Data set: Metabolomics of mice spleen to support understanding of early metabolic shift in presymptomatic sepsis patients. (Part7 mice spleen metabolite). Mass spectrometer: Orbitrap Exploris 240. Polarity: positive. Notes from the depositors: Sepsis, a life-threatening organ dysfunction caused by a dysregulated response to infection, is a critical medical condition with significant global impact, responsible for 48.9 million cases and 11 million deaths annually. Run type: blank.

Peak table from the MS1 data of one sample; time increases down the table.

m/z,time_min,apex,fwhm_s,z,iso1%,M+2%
103.050,14.10,7.3e4,26,-,-,-
267.268,14.10,4.9e4,8,-,-,-
347.125,14.11,8.2e4,18,-,-,-
213.185,14.11,7.2e4,24,-,-,-
130.123,14.11,6.7e4,5,-,-,-
347.315,14.12,1.2e5,8,-,-,-
518.369,14.12,1.2e5,8,-,-,-
543.842,14.12,7.7e4,4,-,-,-
184.133,14.12,6.9e4,16,-,-,-
448.350,14.12,6.5e4,10,-,-,-
218.212,14.12,6.0e4,7,-,-,-
364.342,14.13,1.5e5,8,-,-,-
127.075,14.13,8.0e4,16,-,-,-
103.075,14.13,6.8e4,6,-,-,-
359.243,14.13,6.6e4,8,-,-,-
526.431,14.14,8.5e4,41,-,-,-
804.489,14.14,7.7e4,23,-,-,-
600.698,14.14,6.8e4,9,-,-,-
288.290,14.14,6.1e4,5,-,-,-
447.282,14.14,5.9e4,7,-,-,-
343.296,14.14,5.7e4,5,-,-,-
291.195,14.15,7.9e4,28,-,-,-
467.301,14.15,7.1e4,9,-,-,-
511.328,14.15,7.1e4,8,-,-,-
85.101,14.15,6.8e4,14,-,-,-
168.102,14.15,6.3e4,10,-,-,-
206.988,14.15,5.4e4,3,-,-,-
113.096,14.15,5.3e4,4,-,-,-
337.272,14.16,9.0e4,20,-,-,-
185.154,14.16,7.6e4,18,-,-,-
287.149,14.16,7.1e4,56,-,-,-
190.988,14.16,7.0e4,4,-,-,-
361.222,14.16,6.5e4,7,-,-,-
439.379,14.16,6.5e4,15,-,-,-
246.178,14.16,6.5e4,25,-,-,-
521.829,14.16,6.2e4,3,-,-,-
229.143,14.16,5.8e4,7,-,-,-
557.348,14.17,9.8e4,22,-,-,-
694.496,14.17,7.7e4,7,-,-,-
716.438,14.17,6.0e4,9,-,-,-
104.071,14.17,5.7e4,6,-,-,-
297.279,14.19,1.7e5,9,-,-,-
98.079,14.19,8.5e4,33,-,-,-
524.416,14.19,8.3e4,7,-,-,-
315.134,14.19,7.1e4,21,-,-,-
150.113,14.19,6.8e4,13,-,-,-
326.147,14.19,6.2e4,15,-,-,-
215.164,14.19,5.7e4,7,-,-,-
601.374,14.20,6.5e4,7,-,-,-
315.253,14.20,6.3e4,6,-,-,-
744.453,14.20,4.9e4,5,-,-,-
655.262,14.21,2.0e5,39,-,-,-
131.070,14.21,7.7e4,43,-,-,-
296.899,14.21,7.3e4,9,-,-,-
144.102,14.21,6.4e4,12,-,-,-
184.144,14.21,6.2e4,19,-,-,-
549.455,14.22,7.1e4,18,-,-,-
595.372,14.22,6.6e4,13,-,-,-
119.086,14.22,5.9e4,11,-,-,-
125.107,14.22,5.8e4,7,-,-,-
672.411,14.22,5.5e4,4,-,-,-
215.070,14.22,5.1e4,5,-,-,-
70.065,14.23,9.6e4,189,-,-,-
631.392,14.23,8.5e4,5,-,-,-
237.185,14.23,7.5e4,30,-,-,-
67.054,14.23,6.4e4,14,-,-,-
615.455,14.23,5.3e4,5,-,-,-
518.812,14.24,7.4e4,22,-,-,-
365.303,14.24,6.9e4,16,-,-,-
653.407,14.24,6.0e4,5,-,-,-
503.799,14.24,5.1e4,5,-,-,-
632.277,14.25,2.6e5,45,1,37,-
477.301,14.25,6.9e4,16,-,-,-
268.227,14.25,6.8e4,4,-,-,-
193.159,14.25,6.2e4,9,-,-,-
257.247,14.25,5.3e4,5,-,-,-
471.796,14.25,5.0e4,10,-,-,-
554.410,14.26,1.1e5,26,-,-,-
253.143,14.26,9.0e4,55,-,-,-
135.102,14.26,6.9e4,20,-,-,-
489.314,14.26,6.3e4,5,-,-,-
760.585,14.27,6.8e4,11,-,-,-
70.073,14.27,6.7e4,7,-,-,-
197.117,14.27,6.6e4,37,-,-,-
190.988,14.28,8.0e4,8,-,-,-
136.990,14.28,6.5e4,15,-,-,-
608.386,14.28,5.6e4,9,-,-,-
671.236,14.30,1.1e5,34,-,-,-
760.463,14.30,7.9e4,11,-,-,-
152.969,14.30,7.3e4,19,-,-,-
244.227,14.30,6.1e4,12,-,-,-
446.802,14.30,6.1e4,16,-,-,-
343.296,14.30,6.0e4,3,-,-,-
394.352,14.30,5.7e4,5,-,-,-
631.393,14.31,7.9e4,7,-,-,-
279.232,14.31,6.3e4,9,-,-,-
196.126,14.31,6.1e4,6,-,-,-
153.127,14.31,5.8e4,7,-,-,-
288.290,14.32,6.2e4,6,-,-,-
88.022,14.32,6.1e4,5,-,-,-
